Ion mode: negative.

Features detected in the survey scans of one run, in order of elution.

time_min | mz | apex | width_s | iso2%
17.41 | 172.958 | 5.1e5 | 50 | -
17.41 | 117.929 | 1.9e5 | 75 | -
17.44 | 272.884 | 4.9e5 | 111 | -
17.44 | 195.906 | 3.4e5 | 113 | -
17.44 | 192.912 | 1.0e5 | 115 | -
17.44 | 196.904 | 8.6e4 | 81 | -
17.44 | 132.868 | 5.8e4 | 34 | -
17.44 | 143.916 | 4.2e4 | 82 | -
17.54 | 128.036 | 3.3e5 | 6 | -
17.59 | 154.960 | 4.2e4 | 137 | -
17.64 | 128.036 | 3.5e5 | 22 | -
17.64 | 117.929 | 2.0e5 | 14 | -
17.67 | 175.025 | 5.3e5 | 6 | -
17.70 | 99.009 | 4.6e5 | 16 | -
17.70 | 354.880 | 4.2e4 | 66 | -
17.77 | 99.009 | 4.2e5 | 14 | -
17.80 | 117.020 | 5.5e5 | 20 | -
17.82 | 175.025 | 4.9e5 | 32 | -
17.82 | 122.968 | 1.6e5 | 96 | -
17.88 | 172.971 | 6.8e4 | 144 | -
17.88 | 254.920 | 6.7e4 | 130 | -
17.93 | 246.930 | 6.6e4 | 60 | -
17.93 | 178.903 | 3.8e4 | 67 | -
17.98 | 204.914 | 7.1e4 | 225 | -
17.98 | 180.959 | 6.7e4 | 219 | -
18.01 | 128.036 | 3.4e5 | 20 | -
18.01 | 117.929 | 2.5e5 | 31 | -
18.01 | 94.993 | 1.7e5 | 113 | -
18.01 | 114.934 | 9.9e4 | 87 | -
18.01 | 290.946 | 9.1e4 | 47 | -
18.01 | 376.862 | 3.9e4 | 46 | -
18.03 | 244.906 | 6.6e4 | 52 | -
18.03 | 310.878 | 6.0e4 | 18 | -
18.03 | 350.871 | 4.9e4 | 11 | -
18.03 | 416.843 | 4.9e4 | 8 | -
18.08 | 375.871 | 4.2e4 | 6 | -
18.08 | 118.927 | 5.5e4 | 90 | -
18.08 | 408.856 | 4.9e4 | 4 | -
18.11 | 101.025 | 4.2e5 | 75 | -
18.11 | 145.015 | 1.8e5 | 23 | -
18.11 | 113.036 | 1.0e5 | 221 | -
18.11 | 746.751 | 4.1e4 | 9 | -
18.14 | 120.973 | 5.4e4 | 40 | -
18.14 | 852.722 | 4.9e4 | 8 | -
18.16 | 74.025 | 2.0e5 | 120 | -
18.16 | 878.715 | 3.8e4 | 6 | -
18.19 | 200.958 | 5.8e4 | 9 | -
18.19 | 87.020 | 4.1e4 | 369 | -
18.21 | 110.025 | 2.9e5 | 33 | -
18.21 | 88.004 | 1.5e5 | 108 | -
18.21 | 139.002 | 9.9e4 | 9 | -
18.21 | 719.100 | 6.4e4 | 8 | -
18.21 | 109.041 | 5.5e4 | 202 | -
18.24 | 232.925 | 8.1e4 | 12 | -
18.24 | 86.025 | 7.8e4 | 407 | -
18.24 | 125.900 | 4.3e4 | 14 | -
18.24 | 103.413 | 4.1e4 | 9 | -
18.26 | 162.953 | 3.1e5 | 9 | -
18.26 | 123.902 | 1.3e5 | 10 | -
18.26 | 189.008 | 1.1e5 | 4 | -
18.26 | 101.012 | 7.1e4 | 12 | -
18.26 | 246.930 | 4.9e4 | 7 | -
18.28 | 114.020 | 1.5e5 | 57 | -
18.28 | 228.948 | 1.3e5 | 7 | -
18.28 | 188.931 | 1.3e5 | 7 | -
18.28 | 138.999 | 7.8e4 | 6 | -
18.28 | 140.934 | 6.6e4 | 9 | -
18.28 | 306.923 | 5.8e4 | 19 | -
18.28 | 687.283 | 4.7e4 | 3 | -
18.28 | 235.171 | 4.0e4 | 4 | -
18.28 | 412.887 | 3.8e4 | 10 | -
18.31 | 180.927 | 3.5e5 | 34 | -
18.31 | 188.931 | 2.8e5 | 6 | -
18.31 | 182.924 | 1.1e5 | 13 | -
18.31 | 229.021 | 9.1e4 | 9 | -
18.31 | 266.930 | 8.4e4 | 12 | -
18.31 | 82.087 | 6.1e4 | 6 | -
18.31 | 230.928 | 4.1e4 | 3 | -
18.33 | 401.076 | 8.8e4 | 6 | -
18.33 | 91.639 | 3.0e5 | 9 | -
18.33 | 352.863 | 2.6e5 | 25 | -
18.33 | 79.865 | 2.2e5 | 9 | -
18.33 | 932.700 | 2.1e5 | 6 | -
18.33 | 295.035 | 1.2e5 | 6 | -
18.33 | 369.387 | 9.0e4 | 7 | -
18.33 | 73.727 | 7.5e4 | 7 | -
18.33 | 76.199 | 6.8e4 | 7 | -
18.33 | 931.363 | 6.4e4 | 6 | -
18.33 | 478.858 | 6.2e4 | 13 | -
18.33 | 85.752 | 5.9e4 | 6 | -
18.33 | 383.890 | 4.8e4 | 6 | -
18.33 | 439.864 | 4.7e4 | 6 | -
18.33 | 242.948 | 4.1e4 | 4 | -
18.36 | 697.110 | 2.1e5 | 17 | -
18.36 | 122.932 | 1.7e5 | 12 | -
18.36 | 336.891 | 8.5e4 | 4 | -
18.36 | 400.826 | 6.1e4 | 6 | -
18.36 | 312.940 | 5.0e4 | 4 | -
18.38 | 648.457 | 3.8e4 | 6 | -
18.41 | 228.944 | 4.5e5 | 14 | -
18.41 | 99.007 | 3.3e5 | 26 | -
18.41 | 600.818 | 1.5e5 | 12 | -
18.41 | 417.904 | 1.4e5 | 9 | -
18.41 | 420.865 | 1.3e5 | 4 | -
18.41 | 375.924 | 1.3e5 | 26 | -
18.41 | 372.894 | 1.3e5 | 4 | -
18.41 | 661.775 | 1.2e5 | 6 | -
18.41 | 364.881 | 1.2e5 | 4 | -
18.41 | 143.108 | 9.0e4 | 13 | -
18.41 | 674.302 | 8.8e4 | 12 | -
18.41 | 540.820 | 8.7e4 | 6 | -
18.41 | 100.959 | 8.4e4 | 19 | -
18.41 | 72.535 | 7.6e4 | 6 | -
18.41 | 367.698 | 6.0e4 | 7 | -
18.43 | 845.231 | 4.5e5 | 22 | -
18.43 | 692.787 | 3.1e5 | 20 | -
18.43 | 732.430 | 2.8e5 | 6 | -
18.43 | 838.400 | 2.5e5 | 10 | -
18.43 | 103.414 | 2.2e5 | 10 | -
18.43 | 134.973 | 1.7e5 | 23 | -
18.43 | 574.821 | 1.3e5 | 6 | -
18.43 | 93.861 | 9.7e4 | 6 | -
18.43 | 228.969 | 9.4e4 | 3 | -
18.43 | 418.905 | 6.9e4 | 10 | -
18.43 | 564.795 | 5.8e4 | 6 | -
18.45 | 362.892 | 3.3e5 | 29 | -
18.45 | 465.857 | 3.1e5 | 20 | -
18.45 | 294.882 | 1.4e5 | 27 | -
18.45 | 368.069 | 7.5e4 | 4 | -
18.45 | 441.107 | 7.1e4 | 6 | -
18.45 | 694.806 | 6.8e4 | 23 | -
18.45 | 269.959 | 5.3e5 | 32 | -
18.45 | 228.923 | 4.8e5 | 17 | -
18.45 | 508.836 | 4.8e5 | 22 | -
18.45 | 898.212 | 4.0e5 | 22 | -
18.45 | 294.891 | 4.0e5 | 16 | -
18.45 | 588.837 | 3.6e5 | 21 | -
18.45 | 334.881 | 3.4e5 | 29 | -
18.45 | 168.962 | 2.9e5 | 31 | -
18.45 | 673.800 | 2.5e5 | 20 | -
18.45 | 454.353 | 2.4e5 | 13 | -
18.45 | 388.888 | 2.2e5 | 12 | -
18.45 | 661.452 | 1.9e5 | 10 | -
18.45 | 719.435 | 1.8e5 | 7 | -
18.45 | 400.834 | 1.8e5 | 20 | -
18.45 | 590.817 | 1.7e5 | 23 | -
18.45 | 527.831 | 1.6e5 | 8 | -
18.45 | 984.681 | 1.6e5 | 12 | -
18.45 | 284.959 | 1.1e5 | 17 | -
18.45 | 485.855 | 1.1e5 | 9 | -
18.45 | 400.664 | 9.6e4 | 3 | -
18.45 | 698.278 | 9.5e4 | 7 | -
18.45 | 269.041 | 5.2e4 | 4 | -
18.45 | 375.900 | 5.1e4 | 6 | -
18.47 | 402.885 | 2.4e5 | 22 | -
18.47 | 468.856 | 1.9e5 | 24 | -
18.47 | 392.856 | 1.6e5 | 30 | -
18.47 | 498.819 | 7.2e4 | 20 | -
18.47 | 645.294 | 6.7e4 | 9 | -
18.48 | 944.029 | 4.1e5 | 9 | -
18.48 | 789.744 | 3.6e5 | 6 | -
18.48 | 860.389 | 3.4e5 | 9 | -
18.48 | 185.977 | 3.3e5 | 26 | -
18.48 | 246.898 | 3.3e5 | 25 | -
18.48 | 966.018 | 2.5e5 | 7 | -
18.48 | 76.200 | 2.1e5 | 12 | -
18.48 | 100.002 | 2.0e5 | 25 | -
18.48 | 684.113 | 2.0e5 | 13 | -
18.48 | 85.752 | 1.6e5 | 9 | -
18.48 | 163.994 | 1.6e5 | 19 | -
18.48 | 458.828 | 1.4e5 | 20 | -
18.48 | 350.931 | 1.3e5 | 18 | -
18.48 | 561.321 | 1.3e5 | 5 | -
18.48 | 225.969 | 1.2e5 | 5 | -
18.48 | 481.888 | 9.5e4 | 7 | -
18.48 | 586.820 | 9.0e4 | 7 | -
18.48 | 394.853 | 8.2e4 | 27 | -
18.48 | 401.092 | 7.9e4 | 7 | -
18.48 | 662.774 | 7.1e4 | 6 | -
18.48 | 440.612 | 6.5e4 | 9 | -
18.50 | 522.864 | 5.4e5 | 22 | -
18.50 | 237.933 | 2.9e5 | 24 | -
18.50 | 567.833 | 2.1e5 | 16 | -
18.50 | 648.121 | 1.9e5 | 9 | -
18.50 | 449.862 | 1.8e5 | 9 | -
18.50 | 271.938 | 1.2e5 | 13 | -
18.50 | 655.793 | 9.5e4 | 4 | -
18.50 | 483.874 | 6.9e4 | 12 | -
18.50 | 417.862 | 5.5e4 | 9 | -
18.50 | 256.927 | 4.8e5 | 29 | -
18.50 | 91.640 | 4.7e5 | 19 | -
18.50 | 408.884 | 4.4e5 | 9 | -
18.50 | 79.865 | 3.9e5 | 12 | -
18.50 | 343.898 | 3.7e5 | 22 | -
18.50 | 580.314 | 3.5e5 | 19 | -
18.50 | 683.779 | 3.4e5 | 7 | -
18.50 | 719.099 | 3.4e5 | 9 | -
18.50 | 951.196 | 2.6e5 | 17 | -
18.50 | 73.978 | 2.4e5 | 9 | -
18.50 | 620.816 | 2.3e5 | 20 | -
